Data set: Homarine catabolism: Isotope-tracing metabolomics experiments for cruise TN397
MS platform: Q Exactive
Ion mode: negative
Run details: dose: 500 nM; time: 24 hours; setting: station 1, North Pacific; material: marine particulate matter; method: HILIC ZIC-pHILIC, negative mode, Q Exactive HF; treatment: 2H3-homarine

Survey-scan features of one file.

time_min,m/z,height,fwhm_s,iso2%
1.31,211.9121,4.2e4,9,-
1.31,227.0217,3.9e4,7,-
1.32,387.1695,9.5e4,7,-
1.32,350.2055,5.8e4,7,-
1.32,239.1127,4.1e4,35,-
1.34,227.2015,9.4e4,14,-
1.34,336.3274,8.0e4,37,-
1.34,309.1707,5.0e4,7,-
1.34,99.0076,3.8e4,7,-
1.35,119.0240,2.7e5,3,-
1.35,202.0730,2.1e5,4,-
1.35,164.0457,2.0e5,6,-
1.35,151.0616,1.9e5,5,-
1.35,93.0195,1.9e5,9,-
1.35,199.1699,1.8e5,10,-
1.35,117.0193,1.7e5,4,-
1.35,123.0188,1.6e5,5,-
1.35,120.0192,1.6e5,5,-
1.35,140.0456,1.6e5,5,-
1.35,139.0503,1.5e5,7,-
1.35,216.0890,1.5e5,5,-
1.35,135.0302,1.5e5,4,-
1.35,179.0567,1.5e5,7,-
1.35,150.0299,1.5e5,7,-
1.35,137.0459,1.4e5,7,-
1.35,110.0237,1.4e5,7,-
1.35,191.0570,1.3e5,7,-
1.35,204.0886,1.1e5,5,-
1.35,61.0041,8.9e4,12,-
1.35,96.0192,8.3e4,10,-
1.35,243.0995,7.8e4,15,-
1.35,251.0513,7.5e4,8,-
1.35,139.0615,7.3e4,19,-
1.35,147.0555,6.7e4,9,-
1.35,107.0603,4.7e4,7,-
1.35,221.1545,4.5e4,13,-
1.37,293.1761,2.0e5,10,-
1.37,61.0431,4.8e4,7,-
1.37,274.0486,4.0e4,7,-
1.38,139.0164,1.5e5,5,-
1.38,171.0092,1.4e5,6,-
1.38,203.0131,1.3e5,6,-
1.38,329.1279,1.0e5,7,-
1.38,321.1711,5.5e4,9,-
1.40,179.0707,2.2e5,7,-
1.40,401.0879,9.6e4,5,-
1.40,335.1867,8.9e4,13,-
1.40,185.1541,8.3e4,7,-
1.40,329.1394,4.8e4,6,-
1.40,345.1708,4.0e4,8,-
1.41,171.1383,3.6e5,9,-
1.41,349.1659,9.7e4,14,-
1.41,87.0188,6.7e4,10,-
1.41,187.1335,5.8e4,5,-
1.41,351.1812,5.2e4,10,-
1.41,207.0658,4.9e4,6,-
1.41,347.1500,4.8e4,6,-
1.43,162.9816,2.4e5,5,-
1.45,225.1130,7.2e4,7,-
1.46,149.0460,3.7e5,6,-
1.46,175.0618,3.6e5,15,-
1.46,134.0714,3.5e5,8,-
1.46,177.0776,3.3e5,16,-
1.46,173.0825,3.1e5,10,-
1.46,146.0714,3.0e5,16,-
1.46,172.0621,2.8e5,11,-
1.46,198.0781,2.8e5,11,-
1.46,161.0824,2.6e5,11,-
1.46,116.0243,2.5e5,10,-
1.46,162.0777,2.3e5,10,-
1.46,190.0728,2.3e5,5,-
1.46,148.0619,2.2e5,11,-
1.46,160.0508,2.2e5,7,-
1.46,160.0620,2.1e5,14,-
1.46,119.0604,2.0e5,20,-
1.46,135.0554,1.9e5,14,-
1.46,94.0035,1.9e5,4,-
1.46,174.0778,1.8e5,15,-
1.46,123.0665,1.7e5,17,-
1.46,133.0397,1.7e5,17,-
1.46,211.9118,1.6e5,12,-
1.46,200.0936,1.6e5,15,-
1.46,110.0429,1.5e5,23,-
1.46,138.0299,1.4e5,17,-
1.46,152.0457,1.4e5,9,-
1.46,173.1177,1.4e5,6,-
1.46,188.0934,1.4e5,6,-
1.46,112.0505,1.3e5,7,-
1.46,117.0447,1.2e5,6,-
1.46,84.0272,1.2e5,8,-
1.46,204.0886,1.2e5,8,-
1.46,210.0783,1.2e5,15,-
1.46,149.0824,1.1e5,25,-
1.46,93.0447,1.1e5,12,-
1.46,199.0734,8.9e4,6,-
1.46,80.0242,8.9e4,10,-
1.46,110.0712,8.4e4,5,-
1.46,134.0588,8.1e4,13,-
1.46,119.0353,7.8e4,23,-
1.46,239.1057,7.5e4,8,-
1.46,114.9351,7.3e4,32,-
1.46,196.0624,7.1e4,9,-
1.46,211.0734,6.9e4,13,-
1.46,347.1864,6.3e4,9,-
1.46,164.0570,5.3e4,7,-
1.48,89.0133,2.7e5,10,-
1.48,189.0776,2.5e5,14,-
1.48,191.0932,1.3e5,15,-
1.48,174.0666,1.2e5,7,-
1.48,225.0890,1.2e5,18,-
1.48,183.0670,1.1e5,18,-
1.48,155.0354,8.8e4,11,-
1.48,143.0353,7.3e4,13,-
1.49,173.0049,3.2e5,6,-
1.49,129.0147,1.6e5,5,-
1.49,101.0345,7.0e4,7,-
1.51,199.0973,2.0e5,6,-
1.51,92.0494,1.2e5,41,-
1.51,177.0914,1.2e5,7,-
1.51,146.0463,1.1e5,8,-
1.51,63.9994,9.7e4,173,-
1.51,212.1315,8.6e4,19,-
1.51,91.0389,7.8e4,11,-
1.51,459.1875,7.1e4,8,-
1.51,417.1771,7.0e4,9,-
1.51,122.0543,6.2e4,8,-
1.51,100.0028,5.8e4,29,-
1.52,98.0348,1.3e5,8,-
1.52,165.0774,1.2e5,16,-
1.52,225.0071,8.6e4,5,-
1.52,211.2779,5.7e4,9,-
1.54,84.0191,2.2e5,15,-
1.54,141.0005,2.1e5,17,-
1.54,94.0399,1.3e5,22,-
1.54,164.0822,1.1e5,9,-
1.54,148.1123,1.0e5,16,-
1.54,505.1930,1.0e5,12,-
1.54,159.1018,7.9e4,5,-
1.54,121.0590,7.9e4,13,-
1.54,78.9177,6.2e4,8,-
1.55,173.0224,2.9e5,7,-
1.55,210.0591,2.3e5,17,-
1.55,188.0572,1.1e5,30,-
1.55,227.0159,5.6e4,11,-
1.57,311.1865,8.7e4,8,-
1.58,179.0343,2.7e5,6,-
1.58,419.2077,1.2e5,15,-
1.58,375.1659,1.0e5,6,-
1.58,283.6376,7.9e4,18,-
1.58,212.8758,7.2e4,9,-
1.58,115.0026,5.1e4,13,-
1.60,159.0304,5.2e4,16,-
1.62,185.0814,2.5e5,6,-
1.62,158.0463,1.6e5,14,-
1.62,165.0186,1.5e5,6,-
1.62,122.0713,1.0e5,13,-
1.62,291.1605,9.6e4,9,-
1.63,159.0066,2.7e5,8,-
1.63,165.0402,1.8e5,6,-
1.63,61.0271,1.2e5,21,-
1.63,214.9684,1.1e5,5,-
1.63,128.0343,6.1e4,19,-
1.63,283.6299,5.7e4,12,-
1.65,129.0911,2.9e5,7,-
1.65,157.0099,2.1e5,5,-
1.65,242.1761,1.5e5,5,-
1.65,329.1243,1.2e5,12,-
1.65,107.0491,5.9e4,28,-
1.66,151.0392,1.4e5,5,-
1.66,227.0106,4.5e4,7,-
1.66,99.0440,3.8e4,6,-
1.68,158.9109,2.0e5,6,-
1.68,160.9106,1.9e5,6,-
1.68,171.1019,1.7e5,18,-
1.68,421.1718,1.4e5,8,-
1.68,209.0818,9.2e4,9,-
1.68,225.0072,7.4e4,4,-
1.68,117.9276,5.5e4,15,-
1.71,145.0861,1.1e5,5,-
1.71,89.0416,8.1e4,9,-
1.71,185.0272,7.4e4,7,-
1.71,228.0696,6.7e4,15,-
1.71,112.0141,5.0e4,6,-
1.72,239.1398,7.1e4,60,-
1.72,248.7661,6.3e4,9,-
1.72,249.1777,4.8e4,7,-
1.72,151.0504,4.3e4,7,-
1.74,273.0980,7.5e4,11,-
1.74,287.1138,6.5e4,9,-
1.74,91.0389,4.6e4,10,-
1.75,112.9845,1.9e5,5,-
1.75,300.1819,1.6e5,9,-
1.75,225.0768,1.3e5,11,-
1.75,349.2023,1.1e5,20,-
1.75,199.0973,8.3e4,13,-
1.75,153.0912,7.6e4,11,-
1.75,93.0195,5.8e4,23,-
1.75,152.0344,4.8e4,9,-
1.75,218.1048,4.7e4,7,-
1.77,241.0842,3.8e4,9,-
